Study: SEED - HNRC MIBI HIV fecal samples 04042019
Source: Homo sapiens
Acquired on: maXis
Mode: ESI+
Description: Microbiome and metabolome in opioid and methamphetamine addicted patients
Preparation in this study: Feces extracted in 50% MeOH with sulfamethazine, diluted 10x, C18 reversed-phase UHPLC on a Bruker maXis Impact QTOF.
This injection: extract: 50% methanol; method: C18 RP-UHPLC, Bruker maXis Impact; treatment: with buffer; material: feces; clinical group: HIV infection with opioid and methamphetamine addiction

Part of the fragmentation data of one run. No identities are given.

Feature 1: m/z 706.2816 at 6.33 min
89.061 48
90.056 833
133.088 72
183.177 111
272.226 844
273.229 146
435.063 999
436.067 246
437.061 933
438.064 188
625.402 214
626.406 74

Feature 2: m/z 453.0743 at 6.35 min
119.062 71
144.056 57
162.952 120
164.948 94
273.114 72
275.989 44
304.989 48
306.993 52
313.276 86
435.062 987
436.064 253
437.060 999
438.064 200
453.078 56

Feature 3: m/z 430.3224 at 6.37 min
89.061 199
103.056 113
121.066 403
122.069 117
130.067 171
133.088 220
144.058 356
147.082 119
162.952 999
165.093 381
172.090 106
209.118 109
219.177 339
248.981 111
263.203 233
266.182 102
273.117 349
275.993 222
284.191 259
292.163 148
302.206 153
303.207 141
303.986 365
304.995 320
306.003 110
315.182 256
317.005 190
328.185 117

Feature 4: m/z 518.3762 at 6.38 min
89.061 466
119.051 54
121.066 432
133.087 711
134.091 68
135.082 106
147.082 274
163.113 189
165.093 460
166.095 75
177.113 207
191.108 60
209.119 173
219.177 930
220.182 166
245.194 99
263.204 999
264.206 193
307.232 113
315.185 58
403.239 248
404.239 62
478.287 64
501.348 209
502.351 105
515.311 93
515.811 71
518.373 57

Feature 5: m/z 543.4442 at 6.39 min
90.056 999
91.059 45
183.176 113
272.225 779
273.228 139

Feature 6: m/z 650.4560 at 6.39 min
87.045 99
89.061 497
117.093 72
121.066 183
131.072 77
133.087 999
134.091 84
146.095 72
147.082 213
149.097 89
163.114 112
165.093 243
166.094 79
175.097 77
177.114 508
191.108 66
209.120 97
219.176 642
220.181 141
221.141 113
245.191 94
263.203 984
264.208 186
265.166 66
307.228 167
633.428 279
634.432 138
650.453 290

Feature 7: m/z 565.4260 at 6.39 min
89.061 99
121.066 75
133.087 177
147.082 53
165.092 95
177.114 73
219.176 224
263.203 208
264.206 56
294.207 999
295.210 158

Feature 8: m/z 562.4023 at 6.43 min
89.061 426
121.066 268
133.087 851
134.093 49
135.082 63
147.082 252
149.098 92
163.113 88
165.093 528
166.095 101
177.114 330
191.113 45
209.119 107
211.136 73
219.176 751
220.181 167
245.194 47
261.225 42
263.203 999
264.205 213
294.208 210
307.230 97
447.263 121
448.270 52
522.319 77
545.375 208
546.381 88
562.401 86

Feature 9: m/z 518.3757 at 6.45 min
89.061 542
102.067 70
121.066 551
122.072 94
133.087 847
134.091 82
135.082 99
147.081 252
149.096 105
165.092 664
177.115 345
191.108 153
209.119 217
211.136 91
219.177 830
220.180 152
263.203 999
264.204 161
307.232 195
315.183 70
403.237 289
404.236 90
478.288 227
501.345 214
502.349 121
515.297 95
515.335 102
515.810 115

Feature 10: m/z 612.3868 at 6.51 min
73.030 81
89.061 504
102.069 268
117.090 142
124.081 153
133.087 726
144.077 88
146.095 106
166.092 128
168.110 95
175.088 60
175.137 142
177.114 305
210.125 60
221.139 62
222.140 60
233.195 87
277.219 65
429.298 58
437.247 76
525.284 63
537.344 68
566.337 69
566.844 58
609.354 125
610.367 999
610.869 504
612.389 958

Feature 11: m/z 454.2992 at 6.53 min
89.061 404
93.072 309
118.080 125
121.066 999
122.070 156
133.087 398
135.082 113
147.082 326
148.083 123
165.093 431
166.094 164
171.064 132
177.115 177
233.193 497
240.117 112
243.126 182
271.160 158
277.097 146
277.220 298
287.152 206
313.277 645
331.177 128
363.184 349
375.201 149
407.212 360
419.231 139
451.236 341
451.301 196

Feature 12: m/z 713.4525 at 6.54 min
89.061 10
133.087 15
177.114 8
233.192 8
277.219 9
278.223 7
693.482 6
710.505 8
713.454 999

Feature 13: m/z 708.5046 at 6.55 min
87.046 73
89.062 408
121.067 193
131.073 92
133.088 968
134.092 74
147.083 164
149.099 77
165.094 265
167.109 52
175.100 104
177.115 463
191.110 79
209.121 109
211.137 59
221.142 125
233.195 680
234.198 131
259.211 112
265.170 57
277.222 999
278.226 208
303.238 57
321.249 169
579.349 92
691.477 384
692.481 178
708.504 650

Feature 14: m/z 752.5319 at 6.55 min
87.046 79
89.062 421
121.067 151
131.073 113
133.088 997
134.092 74
147.083 162
149.099 75
165.094 245
175.100 129
177.115 514
178.118 51
191.110 74
209.121 111
211.136 67
221.142 123
233.195 646
234.198 127
259.211 112
265.169 66
277.222 999
278.225 202
303.238 62
321.249 174
623.377 62
735.505 372
736.508 178
752.532 850

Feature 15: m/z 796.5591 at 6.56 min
87.046 88
89.062 402
121.067 127
131.073 128
133.088 999
134.092 70
147.083 150
149.098 60
165.094 228
175.100 143
177.115 508
178.119 51
191.110 72
209.121 92
211.137 57
221.143 134
233.195 601
234.198 115
259.211 109
265.169 69
277.222 931
278.226 196
303.239 66
309.197 55
321.249 155
779.532 340
780.535 165
796.559 948

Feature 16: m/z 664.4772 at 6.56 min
87.046 58
89.062 382
121.067 213
131.073 78
133.088 862
134.092 71
147.083 175
149.099 66
165.094 285
175.100 63
177.116 405
178.119 44
191.110 72
209.121 125
211.137 54
221.143 100
233.195 705
234.198 128
259.211 92
265.170 52
277.222 999
278.225 207
303.238 50
321.249 159
535.322 107
647.450 341
648.453 144
664.477 400

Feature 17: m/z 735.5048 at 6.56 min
87.046 93
89.062 433
121.067 213
131.073 99
133.088 871
134.092 66
147.083 208
149.099 102
163.115 52
165.094 248
167.109 44
175.100 97
177.116 372
191.110 77
193.126 51
209.121 89
211.137 54
221.142 76
233.195 811
234.198 148
259.211 117
275.242 54
277.222 999
278.225 214
303.238 51
321.249 114
735.504 57

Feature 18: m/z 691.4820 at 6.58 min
87.047 85
89.062 440
121.068 257
131.074 76
133.089 816
134.092 59
147.084 238
149.100 117
163.116 57
165.095 279
167.110 40
175.101 68
177.117 311
191.111 68
193.127 48
209.122 91
211.138 40
221.144 56
233.196 880
234.199 164
259.212 103
275.244 48
277.223 999
278.227 212
321.251 93
691.481 41

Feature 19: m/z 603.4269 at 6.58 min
87.047 56
89.062 429
121.068 387
133.089 678
134.092 51
135.084 45
147.084 273
149.100 108
163.116 62
165.095 350
166.098 40
177.117 235
191.111 57
209.122 112
233.196 999
234.199 194
259.212 72
277.223 930
278.227 199
321.251 64
491.298 41

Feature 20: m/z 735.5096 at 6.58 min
87.047 92
89.062 429
121.068 214
131.073 95
133.089 883
134.093 67
147.084 212
149.100 108
163.116 52
165.095 258
167.110 43
175.101 95
177.117 381
191.111 73
193.127 53
209.122 87
211.138 54
221.144 72
233.196 793
234.199 148
259.212 118
275.244 52
277.223 999
278.227 215
303.240 48
321.251 115
735.509 49

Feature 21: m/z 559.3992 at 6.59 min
87.047 44
89.062 404
121.068 475
122.071 45
133.089 561
134.093 41
135.084 47
147.084 286
149.100 110
163.116 62
165.095 381
166.099 46
177.117 171
209.122 104
233.196 999
234.199 195
259.213 47
277.223 780
278.227 175
321.251 42
447.271 45

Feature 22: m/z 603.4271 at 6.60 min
87.047 55
89.062 416
121.068 370
133.089 683
134.093 49
135.084 42
147.084 273
149.100 114
163.116 62
165.095 351
166.099 42
177.117 232
191.111 54
209.122 103
233.196 999
234.199 189
259.212 66
277.223 895
278.227 193
321.251 66

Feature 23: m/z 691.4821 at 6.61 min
87.047 79
89.062 445
121.068 255
131.073 77
133.089 832
134.093 66
147.084 239
149.100 116
163.116 57
165.095 278
167.110 42
175.101 72
177.117 332
191.112 69
193.127 44
209.122 91
211.138 46
221.143 62
233.196 890
234.199 169
259.213 106
275.244 52
277.223 999
278.227 216
321.251 98
691.482 43

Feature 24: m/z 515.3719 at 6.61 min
89.062 379
93.072 48
121.068 636
122.071 57
133.089 462
135.084 54
147.084 322
149.099 109
163.116 63
165.095 444
166.098 50
177.118 134
209.122 128
233.196 999
234.199 193
277.223 651
278.227 143
403.243 59

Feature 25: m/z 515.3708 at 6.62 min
89.062 403
93.072 43
119.052 44
119.088 41
121.067 661
122.071 62
133.089 465
135.083 57
147.084 309
149.099 108
159.120 40
163.115 60
165.095 441
166.098 53
177.118 133
209.122 119
233.195 999
234.199 179
277.223 622
278.226 129
403.242 65

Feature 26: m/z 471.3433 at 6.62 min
89.062 362
91.057 42
93.072 77
119.052 46
119.088 51
121.067 926
122.071 92
133.089 405
135.083 62
147.084 343
148.087 47
149.099 93
150.071 49
163.115 65
165.095 553
166.098 63
177.118 114
209.122 138
233.195 999
234.199 200
277.223 540
278.226 118
359.215 115

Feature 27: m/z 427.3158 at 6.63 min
89.062 261
91.057 43
93.072 89
119.052 44
119.088 54
121.067 999
122.071 105
133.089 260
135.083 57
147.083 225
149.100 69
150.070 51
159.120 40
163.116 43
165.094 489
166.099 57
177.127 57
209.122 124
233.195 598
234.199 109
277.223 242
278.226 49
315.188 136

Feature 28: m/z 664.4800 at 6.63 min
87.046 54
89.062 407
121.067 220
131.073 66
133.089 870
134.092 62
147.084 171
149.099 74
165.095 294
167.110 52
175.101 73
177.116 422
191.111 73
209.122 134
211.138 51
221.143 100
233.195 722
234.199 131
259.212 98
265.170 54
277.223 999
278.226 207
303.238 50
321.250 155
535.324 112
647.453 347
648.456 138
664.480 411

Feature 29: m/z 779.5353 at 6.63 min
87.046 105
89.062 456
121.067 179
131.073 111
133.089 946
134.092 69
147.084 178
149.099 102
163.115 48
165.095 228
167.110 45
175.101 136
177.116 417
191.111 79
193.126 62
209.122 86
211.137 55
221.144 86
233.195 746
234.199 134
255.165 41
259.212 121
275.243 56
277.223 999
278.226 216
303.239 63
321.250 130
779.535 71

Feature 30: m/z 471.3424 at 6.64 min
89.062 382
93.072 73
119.052 46
119.088 48
121.067 978
122.071 95
133.089 373
135.084 70
147.083 342
148.087 41
149.099 105
150.070 54
159.121 54
163.115 65
165.094 573
166.098 58
177.119 108
209.121 136
233.195 999
234.198 177
277.222 550
278.226 116
359.214 112
